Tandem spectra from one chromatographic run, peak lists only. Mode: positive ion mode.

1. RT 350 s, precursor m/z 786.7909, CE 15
ions = {691.040: 999, 84.081: 876, 780.971: 627, 780.403: 626, 772.714: 610, 782.937: 568, 780.642: 521, 86.097: 460, 680.465: 444, 766.965: 442, 129.103: 435, 776.182: 431, 781.069: 429, 721.491: 414}

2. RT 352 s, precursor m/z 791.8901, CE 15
ions = {84.080: 999, 783.313: 989, 790.108: 965, 86.097: 963, 755.640: 963, 70.065: 954, 777.290: 908, 774.118: 839, 110.071: 754, 120.081: 685, 755.376: 664, 741.766: 655, 181.060: 653, 668.683: 645}

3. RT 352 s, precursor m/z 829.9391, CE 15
ions = {781.345: 999, 755.646: 985, 808.415: 980, 820.299: 971, 780.146: 964, 84.082: 947, 110.071: 942, 814.332: 915, 70.065: 904, 814.161: 823, 668.088: 820, 735.504: 815, 822.668: 810, 829.943: 797}

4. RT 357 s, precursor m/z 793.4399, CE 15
ions = {70.065: 999, 129.102: 936, 86.097: 900, 751.772: 861, 779.011: 816, 754.351: 779, 611.780: 740, 120.080: 701, 771.707: 682, 782.365: 637, 736.593: 616, 791.639: 598, 656.425: 592, 84.045: 591}

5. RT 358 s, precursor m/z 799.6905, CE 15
ions = {80.966: 999, 70.066: 739, 604.319: 571, 129.101: 554, 781.757: 543, 136.075: 488, 771.567: 486, 727.264: 462, 753.378: 462, 608.565: 430, 411.197: 427, 684.112: 427, 745.007: 404, 271.063: 390}

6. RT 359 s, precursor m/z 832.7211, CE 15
ions = {786.328: 999, 129.103: 961, 664.689: 959, 810.288: 890, 827.927: 859, 755.136: 819, 70.065: 776, 809.472: 713, 785.853: 639, 770.271: 607, 776.718: 598, 710.338: 581, 792.726: 538, 666.802: 524}

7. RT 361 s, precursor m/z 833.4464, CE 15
ions = {811.635: 999, 129.104: 970, 788.495: 865, 800.500: 825, 831.924: 825, 763.618: 761, 120.083: 751, 808.668: 751, 86.097: 743, 817.294: 721, 70.065: 692, 84.045: 634, 84.081: 620, 687.969: 617}

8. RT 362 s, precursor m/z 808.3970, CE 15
ions = {129.102: 999, 805.678: 756, 696.175: 589, 799.177: 554, 70.065: 546, 786.403: 517, 686.012: 509, 780.140: 501, 798.578: 471, 799.125: 463, 667.003: 456, 709.495: 456, 801.275: 418, 84.080: 380}

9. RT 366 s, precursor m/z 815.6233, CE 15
ions = {84.081: 999, 772.198: 862, 795.365: 817, 120.079: 729, 802.096: 655, 70.065: 604, 812.393: 596, 770.322: 596, 672.535: 590, 756.540: 567, 129.102: 566, 600.298: 547, 810.380: 530, 717.341: 504}

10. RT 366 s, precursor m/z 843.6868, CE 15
ions = {838.369: 999, 84.082: 942, 120.080: 923, 650.734: 705, 747.618: 677, 765.018: 625, 640.085: 587, 637.343: 578, 768.820: 559, 788.401: 554, 679.012: 540, 736.019: 540, 781.055: 530, 623.211: 488}

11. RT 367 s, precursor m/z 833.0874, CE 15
ions = {792.143: 999, 756.598: 986, 797.564: 850, 813.446: 813, 129.102: 811, 136.074: 785, 736.807: 733, 685.078: 714, 616.849: 694, 799.789: 642, 84.043: 638, 704.629: 629, 635.958: 623, 819.158: 610}

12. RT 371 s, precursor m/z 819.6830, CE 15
ions = {716.106: 999, 769.826: 792, 797.071: 642, 617.310: 611, 803.770: 543, 765.526: 523, 84.044: 518, 583.180: 513, 559.801: 502, 500.274: 487, 814.393: 471, 815.383: 435, 622.345: 409, 129.101: 404}

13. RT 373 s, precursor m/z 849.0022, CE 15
ions = {804.822: 999, 120.080: 969, 136.075: 803, 247.977: 782, 126.159: 764, 51.050: 756, 845.789: 701, 138.002: 650, 61.961: 625, 106.141: 601, 108.090: 593, 53.069: 586, 71.054: 562, 85.990: 517}

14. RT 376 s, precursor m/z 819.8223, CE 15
ions = {86.096: 999, 129.103: 849, 684.924: 680, 671.859: 647, 295.121: 615, 790.188: 615, 583.794: 581, 795.894: 567, 120.080: 562, 748.392: 554, 136.077: 535, 601.297: 511, 638.821: 511, 680.322: 502}

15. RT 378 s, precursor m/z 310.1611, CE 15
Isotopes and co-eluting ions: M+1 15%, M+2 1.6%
ions = {310.161: 999, 253.139: 382, 272.015: 108, 55.972: 103, 75.954: 95, 252.764: 61, 88.969: 46, 112.008: 45, 59.903: 45, 73.896: 41, 298.044: 41, 234.045: 40, 145.030: 38, 95.876: 38}

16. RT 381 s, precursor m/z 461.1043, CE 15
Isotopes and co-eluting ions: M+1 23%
ions = {285.075: 999, 286.078: 172, 270.052: 54, 63.028: 31, 229.086: 31, 287.082: 28, 253.049: 27, 65.965: 24, 129.010: 24, 105.083: 23, 70.036: 23, 69.045: 22, 93.913: 21}

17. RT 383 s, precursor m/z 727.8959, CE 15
ions = {531.745: 999, 714.127: 990, 326.177: 954, 725.376: 846, 460.041: 765, 633.534: 765, 715.150: 747, 84.043: 676, 203.225: 657, 604.320: 657, 396.033: 648, 422.216: 648, 428.758: 549, 659.270: 531}

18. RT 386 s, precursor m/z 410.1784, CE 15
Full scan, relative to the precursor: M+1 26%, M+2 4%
ions = {234.149: 999, 218.117: 927, 190.086: 479, 219.121: 197, 189.127: 143, 235.152: 141, 161.096: 130, 217.122: 91, 191.090: 83, 410.179: 72, 189.091: 71, 204.101: 52, 178.086: 44, 206.117: 39}

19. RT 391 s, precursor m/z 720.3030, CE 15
ions = {720.309: 999, 319.976: 156, 643.745: 94, 523.122: 90, 461.123: 81, 443.116: 67, 653.125: 64, 513.520: 59, 268.168: 56, 551.350: 56, 581.657: 56, 653.544: 56, 653.798: 50, 405.235: 47}

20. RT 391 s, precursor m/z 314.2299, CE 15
ions = {91.055: 999, 131.088: 935, 77.038: 884, 143.085: 870, 105.069: 794, 227.867: 743, 96.078: 704, 253.755: 704, 149.071: 692, 183.082: 692, 183.046: 653, 147.082: 640, 160.128: 640, 157.104: 639}

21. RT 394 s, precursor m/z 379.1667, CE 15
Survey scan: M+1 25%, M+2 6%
ions = {202.122: 999, 174.091: 281, 216.137: 152, 203.125: 140, 188.106: 89, 234.094: 63, 217.143: 42, 206.064: 38, 201.114: 36, 68.944: 35, 118.044: 34, 175.096: 32, 73.912: 31, 187.099: 29}

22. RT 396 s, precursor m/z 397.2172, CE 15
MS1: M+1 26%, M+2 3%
ions = {397.217: 999, 237.148: 25, 91.056: 24, 215.018: 24, 309.124: 24, 79.055: 21, 276.024: 18, 93.068: 18, 323.182: 18, 172.074: 17, 288.143: 16, 124.114: 16, 131.088: 16, 81.070: 14}

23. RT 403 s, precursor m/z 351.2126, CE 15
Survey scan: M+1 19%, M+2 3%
ions = {351.213: 999, 205.110: 294, 211.948: 246, 216.751: 157, 278.232: 151, 140.966: 136, 102.866: 113, 63.921: 105, 130.111: 102, 54.078: 93, 127.119: 92, 85.070: 90, 71.031: 88, 70.962: 84}

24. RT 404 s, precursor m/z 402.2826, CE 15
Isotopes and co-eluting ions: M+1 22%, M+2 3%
ions = {402.287: 999, 224.077: 567, 109.984: 565, 217.028: 557, 153.075: 547, 331.209: 537, 230.122: 509, 178.058: 500, 224.167: 500, 97.027: 451, 143.082: 451, 310.137: 451, 384.186: 442, 258.116: 423}

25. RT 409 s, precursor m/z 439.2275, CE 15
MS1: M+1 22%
ions = {439.225: 999, 203.178: 362, 121.065: 340, 119.086: 326, 203.051: 310, 173.130: 287, 121.100: 277, 229.115: 252, 192.184: 243, 219.133: 230, 247.135: 226, 133.099: 217, 201.166: 217, 300.164: 208}

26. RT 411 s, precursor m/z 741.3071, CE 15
ions = {741.308: 999, 523.124: 134, 347.095: 112, 488.830: 91, 461.122: 60, 117.977: 54, 116.077: 47, 103.854: 43, 93.992: 38, 132.923: 29, 120.840: 28, 76.059: 27, 139.160: 27, 143.067: 26}

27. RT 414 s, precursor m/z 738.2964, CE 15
ions = {653.821: 999, 724.336: 974, 127.041: 885, 602.254: 873, 109.028: 835, 723.306: 784, 462.270: 759, 515.212: 746, 539.773: 746, 523.420: 734, 481.041: 696, 274.096: 683, 105.073: 670, 401.341: 670}

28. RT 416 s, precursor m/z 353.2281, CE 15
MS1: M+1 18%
ions = {353.229: 999, 71.044: 140, 100.934: 93, 189.785: 77, 50.001: 75, 63.999: 70, 158.202: 69, 78.992: 67, 62.017: 61, 70.993: 57, 89.061: 57, 145.066: 57, 274.768: 57, 119.085: 56}

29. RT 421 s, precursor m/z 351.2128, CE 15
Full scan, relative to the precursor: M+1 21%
ions = {351.212: 999, 179.034: 713, 333.205: 81, 107.084: 61, 190.238: 58, 308.184: 50, 227.867: 44, 115.097: 44, 123.042: 44, 151.041: 40, 278.083: 40, 216.154: 38, 254.858: 38, 105.070: 37}

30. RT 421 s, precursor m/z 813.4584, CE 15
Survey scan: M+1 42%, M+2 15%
ions = {772.386: 999, 800.403: 960, 718.153: 635, 718.057: 573, 675.672: 542, 757.337: 526, 439.361: 519, 500.215: 457, 93.071: 449, 401.907: 441, 613.691: 434, 331.226: 426, 522.284: 426, 353.106: 418}

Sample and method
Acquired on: Waters SYNAPT G2-S
